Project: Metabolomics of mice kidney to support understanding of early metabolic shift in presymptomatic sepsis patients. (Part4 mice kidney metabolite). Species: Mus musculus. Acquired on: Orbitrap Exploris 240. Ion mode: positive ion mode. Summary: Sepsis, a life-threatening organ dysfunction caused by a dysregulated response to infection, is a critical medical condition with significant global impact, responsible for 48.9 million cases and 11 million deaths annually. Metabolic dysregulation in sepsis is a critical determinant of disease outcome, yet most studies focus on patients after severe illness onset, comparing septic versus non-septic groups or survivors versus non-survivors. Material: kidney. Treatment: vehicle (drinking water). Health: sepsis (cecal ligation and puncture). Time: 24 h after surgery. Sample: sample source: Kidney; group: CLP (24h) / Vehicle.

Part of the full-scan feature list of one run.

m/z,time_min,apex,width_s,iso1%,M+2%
654.357,4.69,1.4e6,3,-,-
354.202,4.69,1.1e6,3,-,-
354.642,4.69,3.5e5,3,-,-
235.129,4.69,3.4e5,2,-,-
359.204,4.70,1.0e6,2,-,-
144.065,4.70,3.9e5,3,-,-
258.156,4.71,7.9e5,3,-,-
303.166,4.71,6.3e5,3,-,-
436.199,4.71,4.9e5,2,-,-
325.148,4.71,3.3e5,3,-,-
530.634,4.73,1.3e6,3,82,-
307.025,4.73,4.9e5,3,-,-
568.976,4.73,4.0e5,2,91,-
89.964,4.73,3.2e5,42,-,-
347.028,4.73,3.2e5,2,-,-
365.174,4.74,1.0e6,3,-,-
251.106,4.75,1.6e6,3,7,-
185.042,4.75,1.5e6,3,-,-
185.165,4.75,7.7e5,3,13,-
225.085,4.75,5.8e5,3,-,-
85.028,4.75,5.2e5,3,-,-
90.055,4.75,4.2e5,3,-,-
416.262,4.75,4.1e5,3,-,-
272.160,4.75,4.1e5,3,26,-
361.172,4.75,3.6e5,3,-,-
245.113,4.75,3.4e5,3,-,-
203.103,4.75,3.3e5,3,-,-
127.039,4.75,3.2e5,3,-,-
114.055,4.75,3.1e5,4,-,-
269.161,4.76,2.0e6,3,-,-
86.096,4.76,1.4e6,3,-,-
258.174,4.76,9.2e5,3,29,-
156.065,4.76,4.1e5,3,-,-
255.132,4.76,3.5e5,2,-,-
500.319,4.77,2.9e6,3,55,-
303.179,4.77,7.1e5,3,34,-
271.140,4.77,4.0e5,3,-,-
375.188,4.77,3.5e5,4,18,-
318.166,4.77,3.2e5,4,-,-
219.712,4.78,2.2e6,3,26,-
267.134,4.78,6.1e5,3,-,-
218.139,4.79,1.9e6,3,10,-
286.187,4.79,7.8e5,3,-,-
427.230,4.79,5.8e5,5,-,-
377.197,4.79,4.1e5,3,-,-
373.219,4.79,4.0e5,3,-,-
303.145,4.80,1.9e6,3,17,-
359.240,4.80,5.8e5,2,-,-
339.059,4.80,5.7e5,2,-,-
301.187,4.80,5.0e5,3,31,-
264.144,4.80,4.5e5,5,12,8
322.080,4.80,4.5e5,2,-,-
137.046,4.80,4.4e5,14,-,-
278.676,4.80,3.3e5,2,-,-
176.092,4.80,3.2e5,4,-,-
388.173,4.82,1.6e6,3,14,-
112.050,4.82,8.1e5,3,-,-
675.331,4.82,6.3e5,3,-,-
488.265,4.82,6.1e5,3,50,-
276.155,4.82,5.1e5,2,-,-
69.045,4.82,4.9e5,15,-,-
229.155,4.83,1.3e6,3,10,-
337.714,4.83,5.1e5,3,-,-
236.128,4.83,3.1e5,9,16,-
245.161,4.84,8.9e5,3,-,-
404.250,4.84,3.8e5,3,-,-
118.086,4.85,9.7e5,23,-,-
174.124,4.85,7.7e5,2,-,-
384.188,4.85,6.0e5,3,14,-
156.138,4.85,3.7e5,3,-,-
215.103,4.86,1.7e6,3,12,-
359.265,4.86,1.3e6,4,19,-
417.246,4.86,6.3e5,3,-,-
416.262,4.86,5.3e5,4,17,-
311.124,4.86,4.5e5,3,-,-
260.149,4.86,4.2e5,3,-,-
388.219,4.86,3.4e5,3,-,-
238.093,4.86,3.3e5,3,-,-
258.174,4.86,3.2e5,3,-,-
232.124,4.88,2.3e6,3,23,-
463.241,4.88,2.2e6,3,22,-
252.159,4.88,8.9e5,9,15,-
288.155,4.88,6.9e5,3,-,-
407.251,4.88,6.0e5,2,-,-
205.118,4.89,2.3e6,3,9,-
306.166,4.89,1.2e6,3,12,-
366.693,4.89,7.3e5,3,49,-
345.213,4.89,6.1e5,3,-,-
445.733,4.89,5.1e5,3,44,-
260.160,4.89,3.9e5,3,-,-
317.218,4.89,3.6e5,2,-,-
424.207,4.90,3.8e5,3,57,-
435.202,4.91,2.5e6,3,17,-
196.097,4.91,2.1e6,3,10,-
389.223,4.91,9.3e5,3,61,-
337.191,4.91,4.9e5,2,-,-
217.118,4.91,3.3e5,3,-,-
317.182,4.91,3.3e5,3,-,-
293.675,4.91,3.2e5,2,-,-
259.161,4.92,1.3e6,3,40,-
